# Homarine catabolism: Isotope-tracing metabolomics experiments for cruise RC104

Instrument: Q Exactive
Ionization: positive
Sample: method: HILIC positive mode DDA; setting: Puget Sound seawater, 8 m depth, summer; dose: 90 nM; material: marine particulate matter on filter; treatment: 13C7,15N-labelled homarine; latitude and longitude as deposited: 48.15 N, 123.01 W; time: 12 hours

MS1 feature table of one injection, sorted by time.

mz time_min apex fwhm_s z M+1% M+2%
139.9629 24.27 1.9e4 12 - - -
232.1156 24.27 1.6e4 40 - - -
166.0127 24.27 1.5e4 9 - - -
220.9898 24.27 1.5e4 16 - - -
131.0815 24.27 1.5e4 35 - - -
514.8172 24.27 1.1e4 6 - - -
550.8121 24.27 9.8e3 5 - - -
128.1183 24.28 4.0e4 5 - - -
112.0871 24.28 3.9e4 9 - - -
286.9241 24.28 3.1e4 22 - - -
92.0347 24.28 2.7e4 6 - - -
109.0762 24.28 2.6e4 19 - - -
130.0974 24.28 2.4e4 6 - - -
139.0977 24.28 2.1e4 27 - - -
99.0920 24.28 2.0e4 12 - - -
137.0821 24.28 1.8e4 16 - - -
245.9683 24.28 1.6e4 19 - - -
371.8693 24.28 1.5e4 6 - - -
214.1469 24.28 1.3e4 55 - - -
221.9202 24.28 1.3e4 12 - - -
285.9274 24.31 3.4e4 26 - - -
246.9318 24.31 2.8e4 23 - - -
78.9562 24.31 2.7e4 25 - - -
114.9680 24.31 2.6e4 16 - - -
264.9091 24.31 1.6e4 12 - - -
142.0054 24.31 1.4e4 18 - - -
219.0472 24.33 4.0e4 43 - - -
104.0494 24.33 2.9e4 13 - - -
245.9351 24.33 2.6e4 27 - - -
214.9017 24.33 2.5e4 24 - - -
142.0142 24.33 2.4e4 10 - - -
103.5511 24.33 2.3e4 21 - - -
142.9962 24.33 2.0e4 56 - - -
166.9219 24.33 1.5e4 7 - - -
112.0507 24.33 1.4e4 27 - - -
97.0400 24.33 1.3e4 13 - - -
233.1224 24.33 1.2e4 22 - - -
138.9827 24.35 3.4e4 16 - - -
310.9058 24.35 3.4e4 22 - - -
141.9960 24.35 2.6e4 19 - - -
273.1264 24.35 2.4e4 23 - - -
196.9731 24.35 2.2e4 24 - - -
352.8957 24.35 1.9e4 17 - - -
603.8117 24.35 1.7e4 5 - - -
214.0315 24.35 1.3e4 41 - - -
170.0268 24.37 2.4e4 58 - - -
116.0707 24.37 2.3e4 11 - - -
199.1692 24.37 1.4e4 43 - - -
181.0433 24.37 1.3e4 17 - - -
326.8834 24.39 4.3e4 29 - - -
376.8776 24.39 4.1e4 15 - - -
486.8518 24.39 3.6e4 8 - - -
125.0710 24.39 3.1e4 69 - - -
88.0955 24.39 2.8e4 17 - - -
96.0810 24.39 2.7e4 13 - - -
458.8269 24.39 2.0e4 19 - - -
179.0102 24.41 3.2e4 27 - - -
95.5459 24.41 2.7e4 16 - - -
217.1068 24.41 1.9e4 24 - - -
351.8991 24.41 1.9e4 12 - - -
123.6591 24.41 1.4e4 6 - - -
117.0660 24.42 4.2e4 27 - - -
227.9703 24.42 4.1e4 22 - - -
130.0972 24.42 3.9e4 13 - - -
89.0714 24.42 3.4e4 39 - - -
392.8550 24.42 3.1e4 29 - - -
111.0555 24.42 2.6e4 49 - - -
436.8448 24.42 1.8e4 17 - - -
608.7931 24.42 1.8e4 12 - - -
60.0644 24.42 1.7e4 8 - - -
391.8652 24.42 1.7e4 19 - - -
248.0504 24.42 1.6e4 9 - - -
477.8400 24.44 4.4e4 8 - - -
294.9116 24.44 3.5e4 16 - - -
107.0705 24.44 2.5e4 46 - - -
203.9248 24.44 1.9e4 11 - - -
864.7809 24.44 1.5e4 11 - - -
123.0097 24.45 3.6e4 29 - - -
403.8710 24.47 2.4e4 7 - - -
438.8646 24.49 4.0e4 10 - - -
226.9043 24.49 2.8e4 10 - - -
128.0820 24.50 4.2e4 10 - - -
571.8095 24.50 3.6e4 8 - - -
180.0727 24.50 3.6e4 16 - - -
234.0768 24.52 4.1e4 11 - - -
210.0582 24.52 3.7e4 60 - - -
542.8473 24.52 3.4e4 8 - - -
114.0664 24.54 4.3e4 24 - - -
110.0715 24.55 4.1e4 17 - - -
112.0871 24.55 3.8e4 12 - - -
213.2815 24.55 3.5e4 12 - - -
63.1119 24.55 3.4e4 8 - - -
115.0867 24.55 2.9e4 21 - - -
102.0553 24.55 2.7e4 10 - - -
129.0191 24.55 2.5e4 10 - - -
292.8760 24.57 3.8e4 10 - - -
458.8653 24.57 3.6e4 17 - - -
228.9406 24.57 3.5e4 12 - - -
75.0640 24.57 3.3e4 18 - - -
206.9144 24.57 3.0e4 16 - - -
62.9915 24.57 2.8e4 19 - - -
84.9642 24.58 3.8e4 9 - - -
742.7431 24.58 3.5e4 11 - - -
129.0906 24.58 3.1e4 6 - - -
634.8196 24.60 3.7e4 4 - - -
484.8950 24.61 4.5e4 24 - - -
466.8561 24.61 3.9e4 7 - - -
335.9137 24.61 3.6e4 11 - - -
187.9471 24.61 3.4e4 21 - - -
142.0038 24.61 3.2e4 40 - - -
210.0582 24.64 4.2e4 7 - - -
524.8111 24.64 3.9e4 15 - - -
246.9112 24.66 4.5e4 20 - - -
656.8335 24.68 4.5e4 4 - - -
294.9118 24.68 4.0e4 6 - - -
312.8827 24.68 3.6e4 6 - - -
602.8452 24.68 3.6e4 9 - - -
480.8473 24.70 3.9e4 25 - - -
89.0713 24.73 4.0e4 6 - - -
128.9166 24.73 3.1e4 13 - - -
250.8914 24.75 4.2e4 13 - - -
157.0283 24.75 3.9e4 5 - - -
438.8649 24.75 3.6e4 5 - - -
116.0820 24.78 4.5e4 9 - - -
160.0226 24.78 4.3e4 37 - - -
702.8292 24.79 4.4e4 8 - - -
812.8024 24.79 3.7e4 9 - - -
484.8950 24.80 4.4e4 9 - - -
571.8098 24.82 4.3e4 12 - - -
62.8533 24.82 4.2e4 14 - - -
105.0450 24.82 3.7e4 28 - - -
273.7347 24.82 3.5e4 8 - - -
269.9419 24.84 2.8e4 6 - - -
98.9906 24.87 3.1e4 7 - - -
